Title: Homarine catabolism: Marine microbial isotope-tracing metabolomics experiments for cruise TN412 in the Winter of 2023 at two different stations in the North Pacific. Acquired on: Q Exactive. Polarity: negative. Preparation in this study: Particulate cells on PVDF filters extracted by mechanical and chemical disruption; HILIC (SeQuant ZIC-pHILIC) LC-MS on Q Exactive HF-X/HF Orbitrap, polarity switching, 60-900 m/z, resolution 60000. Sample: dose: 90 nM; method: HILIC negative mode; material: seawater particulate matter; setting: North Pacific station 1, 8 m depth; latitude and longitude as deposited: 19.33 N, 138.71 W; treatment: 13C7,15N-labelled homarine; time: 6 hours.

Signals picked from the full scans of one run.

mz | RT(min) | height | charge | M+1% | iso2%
171.067 | 18.23 | 3.9e4 | - | - | -
143.915 | 18.23 | 2.6e4 | - | - | -
114.935 | 18.23 | 2.2e4 | - | - | -
314.886 | 18.25 | 4.2e4 | - | - | -
150.066 | 18.27 | 4.4e4 | - | - | -
143.070 | 18.27 | 2.8e4 | - | - | -
61.003 | 18.28 | 8.2e4 | - | - | -
98.966 | 18.28 | 5.6e4 | - | - | -
80.916 | 18.28 | 3.5e4 | - | - | -
238.890 | 18.28 | 2.7e4 | - | - | -
90.009 | 18.31 | 5.5e4 | - | - | -
180.958 | 18.31 | 4.3e4 | - | - | -
61.004 | 18.31 | 4.0e4 | - | - | -
99.019 | 18.31 | 2.4e4 | - | - | -
172.957 | 18.31 | 2.0e4 | - | - | -
134.915 | 18.33 | 2.4e4 | - | - | -
204.913 | 18.34 | 5.3e4 | - | - | -
130.040 | 18.34 | 4.4e4 | - | - | -
209.009 | 18.34 | 2.8e4 | - | - | -
121.040 | 18.34 | 2.7e4 | - | - | -
144.975 | 18.34 | 2.6e4 | - | - | -
159.067 | 18.34 | 2.5e4 | - | - | -
165.019 | 18.34 | 2.4e4 | - | - | -
100.985 | 18.36 | 1.4e5 | - | - | -
61.017 | 18.36 | 1.0e5 | - | - | -
110.939 | 18.36 | 3.8e4 | - | - | -
81.045 | 18.38 | 7.6e4 | - | - | -
122.035 | 18.38 | 6.1e4 | - | - | -
107.024 | 18.38 | 5.7e4 | - | - | -
163.062 | 18.38 | 4.8e4 | - | - | -
93.008 | 18.38 | 3.8e4 | - | - | -
82.040 | 18.39 | 4.6e4 | - | - | -
235.121 | 18.39 | 2.6e4 | - | - | -
123.055 | 18.41 | 4.0e4 | - | - | -
250.948 | 18.42 | 1.1e5 | - | - | -
78.918 | 18.46 | 3.7e4 | - | - | -
190.943 | 18.46 | 2.4e4 | - | - | -
266.929 | 18.47 | 3.2e4 | - | - | -
133.051 | 18.47 | 2.1e4 | - | - | -
122.034 | 18.49 | 2.9e4 | - | - | -
